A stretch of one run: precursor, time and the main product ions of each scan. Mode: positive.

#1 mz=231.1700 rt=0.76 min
• m/z=85.0728 height=6
• m/z=86.0962 height=100
• m/z=87.1018 height=10
• m/z=118.0909 height=5
• m/z=129.0991 height=5
• m/z=132.1015 height=5
• m/z=163.0371 height=6
• m/z=169.0645 height=6
• m/z=185.1071 height=5
• m/z=185.1591 height=8
• m/z=186.1681 height=6
• m/z=200.1173 height=5
• m/z=210.1366 height=5
• m/z=211.9673 height=6
• m/z=217.9927 height=7
• m/z=218.0610 height=5
• m/z=229.1195 height=6
• m/z=231.1715 height=67

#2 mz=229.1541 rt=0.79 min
• m/z=86.0951 height=65
• m/z=97.0321 height=10
• m/z=116.0715 height=52
• m/z=129.0938 height=8
• m/z=132.0989 height=9
• m/z=173.9748 height=10
• m/z=182.1197 height=15
• m/z=186.9544 height=9
• m/z=188.0084 height=10
• m/z=190.0130 height=15
• m/z=197.0999 height=11
• m/z=200.9497 height=13
• m/z=204.8951 height=8
• m/z=204.9766 height=8
• m/z=206.0220 height=11
• m/z=211.1516 height=13
• m/z=223.0095 height=18
• m/z=229.1508 height=100

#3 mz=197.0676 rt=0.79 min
• m/z=121.0298 height=6
• m/z=132.9563 height=6
• m/z=140.0440 height=36
• m/z=143.0136 height=4
• m/z=143.0769 height=5
• m/z=146.0542 height=9
• m/z=155.9882 height=3
• m/z=156.9643 height=4
• m/z=158.0538 height=5
• m/z=166.0297 height=6
• m/z=167.0152 height=7
• m/z=173.9855 height=13
• m/z=179.1424 height=4
• m/z=191.9922 height=6
• m/z=197.0643 height=100

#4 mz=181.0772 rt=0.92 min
• m/z=84.0459 height=7
• m/z=86.0976 height=6
• m/z=124.0498 height=11
• m/z=125.0597 height=7
• m/z=153.0102 height=4
• m/z=157.9702 height=9
• m/z=165.0901 height=6
• m/z=181.0734 height=100

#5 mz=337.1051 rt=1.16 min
• m/z=150.0631 height=6
• m/z=170.0918 height=7
• m/z=199.0901 height=4
• m/z=219.0811 height=8
• m/z=225.0019 height=6
• m/z=250.1600 height=5
• m/z=254.1129 height=8
• m/z=256.0642 height=7
• m/z=261.0441 height=7
• m/z=277.9746 height=7
• m/z=278.9615 height=13
• m/z=285.9570 height=7
• m/z=292.0826 height=9
• m/z=293.9324 height=7
• m/z=313.0106 height=6
• m/z=335.1680 height=7
• m/z=337.1053 height=100

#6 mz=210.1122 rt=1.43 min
• m/z=96.0480 height=11
• m/z=144.9874 height=6
• m/z=165.9748 height=6
• m/z=167.0818 height=4
• m/z=178.1158 height=5
• m/z=186.9566 height=6
• m/z=197.1120 height=6
• m/z=198.9659 height=5
• m/z=210.1143 height=100

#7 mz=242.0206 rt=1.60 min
• m/z=127.0376 height=3
• m/z=128.0409 height=4
• m/z=156.9316 height=7
• m/z=174.9823 height=6
• m/z=177.9565 height=5
• m/z=179.9875 height=5
• m/z=180.0212 height=100
• m/z=181.0242 height=20
• m/z=181.1582 height=7
• m/z=182.0168 height=25
• m/z=191.0207 height=4
• m/z=199.9578 height=6
• m/z=199.9928 height=5
• m/z=229.0953 height=6
• m/z=230.9782 height=5
• m/z=236.9790 height=5
• m/z=237.0378 height=8
• m/z=238.0509 height=5

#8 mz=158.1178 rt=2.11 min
• m/z=78.9983 height=6
• m/z=96.0465 height=6
• m/z=97.0632 height=14
• m/z=98.9826 height=8
• m/z=106.9916 height=8
• m/z=125.0028 height=17
• m/z=133.0564 height=9
• m/z=158.1188 height=100

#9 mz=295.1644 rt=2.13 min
• m/z=84.0455 height=4
• m/z=86.0985 height=6
• m/z=101.0585 height=4
• m/z=121.0270 height=4
• m/z=136.0621 height=8
• m/z=162.0417 height=12
• m/z=164.0441 height=5
• m/z=183.0808 height=4
• m/z=185.0435 height=5
• m/z=195.1168 height=7
• m/z=209.9888 height=4
• m/z=234.9454 height=4
• m/z=254.9939 height=4
• m/z=257.2454 height=4
• m/z=280.1367 height=4
• m/z=293.1336 height=11
• m/z=293.2030 height=4
• m/z=295.1664 height=100

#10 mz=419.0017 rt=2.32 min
• m/z=80.0476 height=24
• m/z=86.0973 height=58
• m/z=110.0705 height=23
• m/z=127.0555 height=20
• m/z=131.0898 height=23
• m/z=136.0778 height=37
• m/z=157.0386 height=19
• m/z=163.0209 height=45
• m/z=178.1135 height=22
• m/z=184.9934 height=20
• m/z=191.0291 height=21
• m/z=198.0857 height=45
• m/z=203.1016 height=19
• m/z=221.0188 height=24
• m/z=270.1082 height=21
• m/z=401.2427 height=35
• m/z=413.7405 height=24
• m/z=419.0049 height=100

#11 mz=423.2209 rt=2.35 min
• m/z=86.0985 height=6
• m/z=98.0598 height=8
• m/z=161.1098 height=7
• m/z=166.0410 height=7
• m/z=176.9262 height=7
• m/z=234.0250 height=10
• m/z=264.0751 height=6
• m/z=288.1264 height=7
• m/z=306.6701 height=11
• m/z=316.1841 height=7
• m/z=364.1404 height=8
• m/z=365.1800 height=7
• m/z=386.0601 height=9
• m/z=394.1609 height=7
• m/z=403.1100 height=7
• m/z=408.2558 height=7
• m/z=421.1992 height=12
• m/z=423.2227 height=100

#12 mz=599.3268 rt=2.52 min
• m/z=98.0612 height=10
• m/z=107.0501 height=9
• m/z=163.0913 height=8
• m/z=179.1568 height=8
• m/z=182.0445 height=10
• m/z=187.1167 height=8
• m/z=199.0685 height=11
• m/z=202.0954 height=10
• m/z=229.1140 height=10
• m/z=350.1227 height=9
• m/z=359.1056 height=8
• m/z=364.2002 height=10
• m/z=391.2190 height=9
• m/z=404.2069 height=8
• m/z=414.1370 height=8
• m/z=476.1607 height=9
• m/z=597.3615 height=10
• m/z=599.3247 height=100

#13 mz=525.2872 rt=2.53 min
• m/z=157.0957 height=1
• m/z=180.0997 height=1
• m/z=230.1139 height=1
• m/z=263.0855 height=1
• m/z=272.0801 height=1
• m/z=324.1152 height=1
• m/z=407.7259 height=1
• m/z=412.1186 height=1
• m/z=418.1967 height=1
• m/z=432.1394 height=1
• m/z=439.1965 height=1
• m/z=452.1382 height=1
• m/z=479.1198 height=1
• m/z=483.1544 height=1
• m/z=505.3151 height=1
• m/z=522.1591 height=1
• m/z=522.2471 height=1
• m/z=525.2877 height=100

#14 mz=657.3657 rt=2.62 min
• m/z=116.0687 height=6
• m/z=125.0679 height=6
• m/z=133.0872 height=6
• m/z=166.0944 height=8
• m/z=182.0789 height=7
• m/z=184.0748 height=7
• m/z=228.0633 height=7
• m/z=231.0611 height=7
• m/z=232.0807 height=7
• m/z=255.0771 height=6
• m/z=262.0848 height=6
• m/z=282.1873 height=7
• m/z=339.1307 height=7
• m/z=483.0428 height=7
• m/z=493.2172 height=6
• m/z=524.6716 height=7
• m/z=629.2687 height=10
• m/z=657.3668 height=100

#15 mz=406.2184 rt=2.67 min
• m/z=89.0582 height=8
• m/z=107.0684 height=2
• m/z=133.0842 height=3
• m/z=134.0849 height=2
• m/z=144.0801 height=4
• m/z=166.0894 height=9
• m/z=177.1124 height=3
• m/z=186.1251 height=2
• m/z=188.0982 height=3
• m/z=243.1181 height=2
• m/z=254.1433 height=3
• m/z=340.2191 height=2
• m/z=392.1015 height=2
• m/z=403.2104 height=3
• m/z=403.7111 height=4
• m/z=404.2087 height=4
• m/z=404.7047 height=4
• m/z=406.2169 height=100

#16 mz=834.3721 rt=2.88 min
• m/z=120.0798 height=3
• m/z=121.0871 height=2
• m/z=138.0901 height=5
• m/z=180.1011 height=100
• m/z=181.1036 height=10
• m/z=305.1866 height=12
• m/z=530.1940 height=12
• m/z=834.3828 height=2

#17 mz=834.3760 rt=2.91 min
• m/z=180.1012 height=100
• m/z=181.1037 height=11
• m/z=182.0966 height=4
• m/z=210.0146 height=4
• m/z=237.1292 height=3
• m/z=243.1052 height=4
• m/z=305.1861 height=40
• m/z=353.0824 height=4
• m/z=415.9730 height=4
• m/z=420.2691 height=4
• m/z=530.1990 height=16
• m/z=531.1937 height=7
• m/z=537.7220 height=4
• m/z=556.1431 height=5
• m/z=721.5968 height=3
• m/z=757.3718 height=4
• m/z=782.9033 height=5
• m/z=834.3759 height=5

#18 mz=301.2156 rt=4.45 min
• m/z=79.0542 height=10
• m/z=101.0571 height=12
• m/z=116.0612 height=14
• m/z=117.0709 height=9
• m/z=131.0887 height=11
• m/z=132.0687 height=9
• m/z=133.0618 height=9
• m/z=143.0852 height=9
• m/z=145.0947 height=9
• m/z=159.1171 height=9
• m/z=199.1154 height=11
• m/z=223.1614 height=10
• m/z=227.1429 height=9
• m/z=231.1373 height=16
• m/z=241.1974 height=9
• m/z=265.1951 height=10
• m/z=280.1483 height=10
• m/z=301.2188 height=100

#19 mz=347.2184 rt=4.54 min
• m/z=118.0705 height=10
• m/z=121.0680 height=14
• m/z=160.1153 height=9
• m/z=165.0891 height=21
• m/z=181.1078 height=8
• m/z=186.8145 height=4
• m/z=217.0476 height=9
• m/z=236.9477 height=11
• m/z=254.9405 height=6
• m/z=258.0144 height=9
• m/z=329.2031 height=8
• m/z=347.2173 height=100

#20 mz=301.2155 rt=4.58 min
• m/z=93.0688 height=8
• m/z=117.0682 height=15
• m/z=119.0867 height=10
• m/z=143.0850 height=8
• m/z=161.1341 height=16
• m/z=173.1309 height=12
• m/z=175.1057 height=11
• m/z=175.1487 height=11
• m/z=181.1220 height=14
• m/z=186.0718 height=10
• m/z=187.1397 height=10
• m/z=209.1308 height=8
• m/z=237.1584 height=10
• m/z=282.2858 height=13
• m/z=283.2082 height=17
• m/z=284.2928 height=8
• m/z=285.2187 height=8
• m/z=301.2174 height=100

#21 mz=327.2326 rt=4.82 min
• m/z=95.0821 height=15
• m/z=109.1057 height=14
• m/z=129.0708 height=24
• m/z=143.0863 height=17
• m/z=145.0985 height=18
• m/z=165.0898 height=15
• m/z=175.0255 height=15
• m/z=182.1037 height=18
• m/z=183.1188 height=29
• m/z=186.9982 height=14
• m/z=188.1533 height=16
• m/z=197.0796 height=15
• m/z=197.1274 height=14
• m/z=265.1988 height=14
• m/z=285.1852 height=15
• m/z=309.2205 height=22
• m/z=325.2114 height=15
• m/z=327.2352 height=100

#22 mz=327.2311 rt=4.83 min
• m/z=91.0535 height=9
• m/z=113.0616 height=6
• m/z=129.0669 height=6
• m/z=169.0801 height=7
• m/z=173.1323 height=8
• m/z=201.1650 height=6
• m/z=202.1689 height=7
• m/z=213.1637 height=9
• m/z=220.2117 height=6
• m/z=226.1653 height=6
• m/z=227.1682 height=6
• m/z=236.9633 height=7
• m/z=267.2101 height=7
• m/z=309.2149 height=9
• m/z=310.2168 height=6
• m/z=325.1726 height=6
• m/z=325.2199 height=7
• m/z=327.2343 height=100

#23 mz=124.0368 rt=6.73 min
• m/z=83.0861 height=15
• m/z=88.9986 height=17
• m/z=124.0378 height=100

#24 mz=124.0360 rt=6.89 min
• m/z=109.0304 height=38
• m/z=124.0394 height=100

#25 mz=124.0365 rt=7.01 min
• m/z=123.0870 height=24
• m/z=124.0365 height=38
• m/z=124.0855 height=100

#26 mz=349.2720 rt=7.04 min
• m/z=123.0324 height=10
• m/z=173.0979 height=9
• m/z=174.9515 height=11
• m/z=177.1578 height=13
• m/z=211.0409 height=9
• m/z=230.1522 height=12
• m/z=235.1324 height=9
• m/z=251.1211 height=7
• m/z=274.9139 height=6
• m/z=279.0345 height=9
• m/z=291.1865 height=10
• m/z=304.9074 height=7
• m/z=334.1127 height=7
• m/z=349.2695 height=100

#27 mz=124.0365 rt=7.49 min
• m/z=83.0598 height=24
• m/z=124.0378 height=100

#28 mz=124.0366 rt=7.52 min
• m/z=107.0595 height=27
• m/z=124.0389 height=100

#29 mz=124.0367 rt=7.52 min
• m/z=83.0603 height=21
• m/z=107.0754 height=26
• m/z=124.0375 height=100

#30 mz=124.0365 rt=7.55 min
• m/z=80.0436 height=19
• m/z=124.0354 height=100

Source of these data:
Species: Homo sapiens
Instrument: maXis
Sample: clinical group: liver cirrhosis; material: feces; extract: methanol-water (1:1); method: reverse phase C18, ESI positive, maXis II
Study: twin study
Tags: fecal, NAFLD, twins
